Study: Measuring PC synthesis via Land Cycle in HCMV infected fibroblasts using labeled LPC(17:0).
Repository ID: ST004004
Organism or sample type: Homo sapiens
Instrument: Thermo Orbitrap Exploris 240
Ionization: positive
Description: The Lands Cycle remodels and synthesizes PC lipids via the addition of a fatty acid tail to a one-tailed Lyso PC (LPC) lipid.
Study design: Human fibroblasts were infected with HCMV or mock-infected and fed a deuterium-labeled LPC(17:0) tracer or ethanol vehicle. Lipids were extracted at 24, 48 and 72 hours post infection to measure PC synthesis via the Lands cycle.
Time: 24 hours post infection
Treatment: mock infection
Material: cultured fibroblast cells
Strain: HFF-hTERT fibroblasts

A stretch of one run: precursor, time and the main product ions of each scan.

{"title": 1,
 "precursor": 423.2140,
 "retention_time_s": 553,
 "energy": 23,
 "data": [[423.214, 100], [71.086, 2], [78.987, 2], [60.963, 2], [136.083, 2], [166.012, 2], [135.158, 2], [70.951, 2]]}

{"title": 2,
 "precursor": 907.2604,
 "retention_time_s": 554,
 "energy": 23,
 "data": [[431.086, 100], [429.089, 100], [355.070, 93], [357.068, 79], [356.071, 65], [430.089, 61], [359.028, 53], [299.062, 52], [239.094, 40], [221.084, 31], [184.073, 26], [281.053, 22], [360.029, 21], [361.027, 17], [225.043, 15], [301.059, 14], [300.064, 14], [295.103, 13], [341.018, 13], [417.035, 12], [149.045, 11], [839.691, 11], [415.039, 10], [223.082, 10], [222.083, 9], [797.267, 9], [840.701, 9], [108.118, 8]]}

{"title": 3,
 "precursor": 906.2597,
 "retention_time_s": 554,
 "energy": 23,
 "data": [[429.089, 100], [355.070, 91], [359.028, 30], [299.062, 29], [239.095, 23], [221.085, 20], [341.018, 12], [225.043, 11], [281.051, 11], [415.037, 10], [295.103, 10], [184.074, 8], [149.045, 8], [167.056, 7], [503.109, 7], [837.683, 6], [429.052, 5], [489.055, 5], [356.069, 4]]}

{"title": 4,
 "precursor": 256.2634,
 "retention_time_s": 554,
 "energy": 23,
 "data": [[256.263, 100]]}

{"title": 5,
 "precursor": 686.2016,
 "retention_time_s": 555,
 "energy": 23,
 "data": [[431.087, 100], [429.089, 57], [357.068, 40], [430.089, 36], [355.070, 32], [361.026, 30], [356.071, 23], [359.029, 23], [239.095, 18], [360.029, 17], [221.085, 16], [686.200, 12], [299.062, 11], [343.015, 10], [588.506, 10], [565.519, 7], [73.047, 7], [225.042, 7], [341.020, 7], [587.502, 7], [241.091, 6], [85.895, 6], [76.010, 6], [219.013, 5], [250.997, 5], [149.045, 5], [301.962, 5], [103.939, 4]]}

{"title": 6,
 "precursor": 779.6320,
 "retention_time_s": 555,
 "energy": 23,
 "data": [[184.073, 100], [779.631, 24]]}

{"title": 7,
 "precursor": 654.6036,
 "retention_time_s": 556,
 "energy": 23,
 "data": [[654.610, 100], [202.089, 78], [169.216, 54], [542.842, 53], [471.790, 53], [440.912, 49], [208.026, 49], [234.025, 48], [442.158, 47], [256.725, 46], [113.001, 42], [79.082, 42], [134.985, 41], [101.000, 41], [245.077, 40]]}

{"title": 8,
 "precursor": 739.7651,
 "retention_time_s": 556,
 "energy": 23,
 "data": [[184.073, 100], [638.644, 25], [197.911, 22], [614.398, 22], [721.672, 22], [655.630, 22], [113.892, 22], [262.840, 21], [117.908, 21], [247.877, 21], [195.167, 20]]}

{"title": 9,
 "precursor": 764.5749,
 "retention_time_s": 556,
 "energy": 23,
 "data": [[102.128, 100], [184.073, 35], [663.452, 20], [607.392, 17], [177.022, 4], [663.389, 4], [575.508, 4]]}

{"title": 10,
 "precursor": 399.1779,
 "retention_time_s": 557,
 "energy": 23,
 "data": [[382.367, 100], [373.846, 92], [52.081, 89], [262.191, 81]]}

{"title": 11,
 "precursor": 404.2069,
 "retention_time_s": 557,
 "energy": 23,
 "data": [[224.776, 100], [395.950, 96], [224.141, 84], [232.083, 79], [194.878, 77], [65.095, 77], [237.109, 76]]}

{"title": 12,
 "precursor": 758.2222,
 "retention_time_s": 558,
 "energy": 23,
 "data": [[299.062, 100], [184.073, 66], [429.089, 61], [503.108, 52], [415.037, 43], [355.070, 39], [281.051, 37], [359.028, 37], [239.095, 23], [221.084, 16], [225.043, 11], [758.226, 10], [149.045, 10], [341.019, 9], [295.103, 9], [167.055, 7], [102.128, 7], [369.122, 6], [498.156, 5], [339.094, 4]]}

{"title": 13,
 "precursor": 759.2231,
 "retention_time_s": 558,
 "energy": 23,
 "data": [[184.073, 100], [299.062, 56], [430.090, 33], [504.107, 27], [300.062, 26], [416.037, 25], [415.036, 19], [429.089, 19], [359.029, 18], [355.071, 17], [360.030, 16], [356.071, 16], [281.052, 15], [221.085, 14], [503.108, 12], [239.095, 10], [341.018, 9], [149.045, 8], [282.053, 7], [759.221, 7], [202.089, 7], [240.096, 6], [295.104, 5], [225.044, 5], [363.099, 5], [257.173, 5]]}

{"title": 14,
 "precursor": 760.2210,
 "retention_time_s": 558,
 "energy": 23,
 "data": [[184.073, 100], [299.062, 8], [301.060, 5], [431.087, 5], [417.034, 4], [505.107, 4], [281.052, 4]]}

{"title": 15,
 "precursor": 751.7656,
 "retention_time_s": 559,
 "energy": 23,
 "data": [[184.073, 100], [88.112, 15], [632.636, 14], [146.982, 7], [248.780, 7], [222.227, 6]]}

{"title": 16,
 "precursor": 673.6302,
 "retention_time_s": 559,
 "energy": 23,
 "data": [[673.629, 100], [672.628, 1]]}

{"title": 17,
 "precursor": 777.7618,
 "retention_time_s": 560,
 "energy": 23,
 "data": [[102.128, 100], [184.073, 47], [592.540, 9], [482.000, 4], [312.234, 4], [284.891, 4]]}

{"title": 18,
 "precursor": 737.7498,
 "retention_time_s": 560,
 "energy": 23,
 "data": [[79.082, 100], [88.112, 87], [184.073, 87], [386.126, 84], [132.874, 82], [88.966, 81]]}

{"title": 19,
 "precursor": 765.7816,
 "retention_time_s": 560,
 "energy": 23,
 "data": [[184.073, 100], [102.128, 21], [103.131, 4]]}

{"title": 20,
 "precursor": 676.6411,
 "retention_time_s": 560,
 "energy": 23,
 "data": [[264.269, 100], [676.641, 47], [326.286, 15], [614.623, 13], [265.272, 6], [658.641, 5], [278.284, 4]]}

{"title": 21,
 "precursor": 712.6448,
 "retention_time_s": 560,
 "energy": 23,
 "data": [[712.639, 100], [587.949, 4], [332.406, 4], [280.143, 4], [130.037, 4], [88.938, 4], [84.916, 4], [351.885, 3]]}

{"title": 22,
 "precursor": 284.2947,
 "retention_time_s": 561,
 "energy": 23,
 "data": [[284.295, 100]]}

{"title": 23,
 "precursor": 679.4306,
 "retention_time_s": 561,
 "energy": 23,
 "data": [[511.243, 100], [567.306, 40], [623.367, 7], [264.268, 6], [265.272, 5]]}

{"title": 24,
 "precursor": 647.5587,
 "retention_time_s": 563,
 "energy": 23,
 "data": [[647.559, 100]]}

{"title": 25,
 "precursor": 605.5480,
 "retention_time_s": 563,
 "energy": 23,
 "data": [[605.548, 100]]}

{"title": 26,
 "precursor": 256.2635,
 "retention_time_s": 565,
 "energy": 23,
 "data": [[256.263, 100]]}

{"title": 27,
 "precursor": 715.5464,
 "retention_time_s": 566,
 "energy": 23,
 "data": [[647.558, 100], [715.547, 29], [90.977, 5]]}

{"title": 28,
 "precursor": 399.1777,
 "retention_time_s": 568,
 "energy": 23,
 "data": [[399.178, 100], [381.356, 1], [116.107, 1], [134.118, 1], [380.351, 1], [57.070, 1], [233.759, 1]]}

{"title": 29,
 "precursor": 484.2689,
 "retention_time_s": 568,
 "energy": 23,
 "data": [[484.274, 100], [467.357, 23], [399.178, 19], [133.086, 15], [89.060, 12], [70.075, 8], [465.505, 8], [395.863, 8], [113.994, 8]]}

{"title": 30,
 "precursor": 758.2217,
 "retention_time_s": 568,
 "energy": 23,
 "data": [[299.062, 100], [184.073, 69], [429.088, 69], [503.107, 60], [355.070, 50], [415.036, 42], [281.051, 40], [359.028, 32], [239.095, 22], [149.045, 16], [221.085, 16], [341.019, 14], [225.043, 14], [758.221, 9], [295.103, 7], [167.055, 5], [369.124, 4]]}

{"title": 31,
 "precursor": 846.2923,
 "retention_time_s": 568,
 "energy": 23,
 "data": [[239.095, 100], [295.103, 96], [184.073, 90], [369.122, 85], [221.084, 82], [299.062, 40], [225.042, 28], [281.052, 18], [149.045, 12], [355.071, 12], [167.056, 11], [661.615, 9], [370.124, 6], [704.660, 5], [313.114, 5], [281.124, 5], [316.144, 5], [684.618, 4], [660.598, 4], [183.925, 4]]}

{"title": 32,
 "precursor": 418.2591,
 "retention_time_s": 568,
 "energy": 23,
 "data": [[84.704, 100], [63.903, 99], [55.598, 97], [55.982, 95], [155.876, 95], [214.495, 91], [71.139, 88], [52.784, 79]]}

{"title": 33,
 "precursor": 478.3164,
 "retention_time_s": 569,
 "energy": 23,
 "data": [[102.036, 100], [243.891, 99], [174.788, 88], [121.074, 85]]}

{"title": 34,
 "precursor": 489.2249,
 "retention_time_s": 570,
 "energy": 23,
 "data": [[489.225, 100], [454.727, 2], [278.291, 2], [168.879, 2], [51.982, 1], [74.099, 1], [200.202, 1], [103.110, 1]]}

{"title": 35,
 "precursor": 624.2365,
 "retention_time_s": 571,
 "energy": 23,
 "data": [[221.084, 100], [295.103, 82], [292.150, 68], [310.201, 62]]}

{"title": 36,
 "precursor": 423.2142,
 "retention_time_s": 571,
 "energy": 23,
 "data": [[423.214, 100], [89.059, 3], [126.992, 2], [398.864, 2], [77.889, 2]]}

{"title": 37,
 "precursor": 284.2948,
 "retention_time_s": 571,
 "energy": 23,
 "data": [[284.295, 100]]}

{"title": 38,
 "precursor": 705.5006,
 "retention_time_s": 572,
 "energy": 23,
 "data": [[705.500, 100], [579.359, 19], [453.220, 2], [184.073, 2]]}

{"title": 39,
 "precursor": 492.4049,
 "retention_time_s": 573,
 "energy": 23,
 "data": [[60.595, 100], [216.725, 97], [136.425, 94], [142.460, 92], [415.607, 92], [184.234, 89], [203.763, 87], [258.472, 85], [67.915, 82], [102.551, 82], [59.476, 80]]}

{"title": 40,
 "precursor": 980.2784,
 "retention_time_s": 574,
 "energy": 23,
 "data": [[355.070, 100], [429.088, 96], [299.062, 86], [503.108, 64], [359.028, 49], [415.036, 41], [239.095, 37], [221.084, 32], [281.051, 31], [225.043, 25], [295.104, 19], [167.056, 19], [341.018, 16], [149.045, 13], [369.123, 8], [418.992, 7], [400.819, 7], [880.039, 7], [298.351, 6], [284.973, 6], [203.174, 6], [559.496, 6]]}

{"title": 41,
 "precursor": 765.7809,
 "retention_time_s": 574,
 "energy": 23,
 "data": [[184.073, 100], [102.128, 19], [706.504, 13], [664.461, 5]]}

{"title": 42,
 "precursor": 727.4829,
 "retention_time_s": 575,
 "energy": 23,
 "data": [[727.482, 100], [102.128, 3], [643.585, 1], [720.657, 1], [147.886, 1], [381.147, 1], [427.667, 1], [165.166, 1], [336.323, 1], [114.122, 1], [518.498, 1], [101.863, 1]]}

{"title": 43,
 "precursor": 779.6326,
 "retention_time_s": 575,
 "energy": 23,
 "data": [[184.073, 100], [779.630, 30], [706.503, 5]]}

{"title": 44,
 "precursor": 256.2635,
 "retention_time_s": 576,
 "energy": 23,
 "data": [[256.263, 100]]}

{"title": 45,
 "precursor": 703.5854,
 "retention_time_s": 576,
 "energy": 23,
 "data": [[703.584, 100], [184.073, 5], [529.732, 1], [97.992, 1], [167.920, 1], [84.028, 1], [614.371, 1], [692.047, 1], [594.748, 1], [568.127, 1], [207.194, 1], [239.972, 1], [74.883, 1]]}

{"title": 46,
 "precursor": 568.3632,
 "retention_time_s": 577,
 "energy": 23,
 "data": [[117.088, 100], [164.854, 98], [454.362, 91]]}

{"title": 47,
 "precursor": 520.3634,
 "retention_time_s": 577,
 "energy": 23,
 "data": [[430.802, 100], [339.076, 95], [300.060, 84], [177.941, 79], [489.852, 78], [487.854, 72]]}

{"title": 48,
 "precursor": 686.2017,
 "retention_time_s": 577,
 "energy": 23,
 "data": [[431.086, 100], [429.089, 41], [355.069, 39], [357.069, 39], [430.089, 33], [361.027, 23], [587.501, 19], [359.029, 15], [356.070, 14], [360.028, 12], [221.085, 11], [686.200, 10], [588.506, 8], [565.523, 7], [343.020, 7], [299.063, 7], [643.588, 7], [239.095, 7], [225.043, 7], [225.272, 6], [73.047, 6], [480.099, 6], [139.902, 6], [180.135, 6], [371.155, 6], [491.059, 6], [523.022, 5], [160.816, 5]]}

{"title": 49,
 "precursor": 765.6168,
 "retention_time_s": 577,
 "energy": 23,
 "data": [[184.073, 100], [102.128, 30], [706.503, 26], [664.459, 8]]}

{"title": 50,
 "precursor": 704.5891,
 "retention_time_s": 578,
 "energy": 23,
 "data": [[704.588, 100], [579.359, 22], [184.073, 4], [453.218, 3], [133.086, 2], [94.009, 1], [109.083, 1]]}

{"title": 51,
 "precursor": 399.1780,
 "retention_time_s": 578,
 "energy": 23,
 "data": [[399.178, 100], [134.117, 1], [116.107, 1], [381.356, 1], [380.353, 1]]}
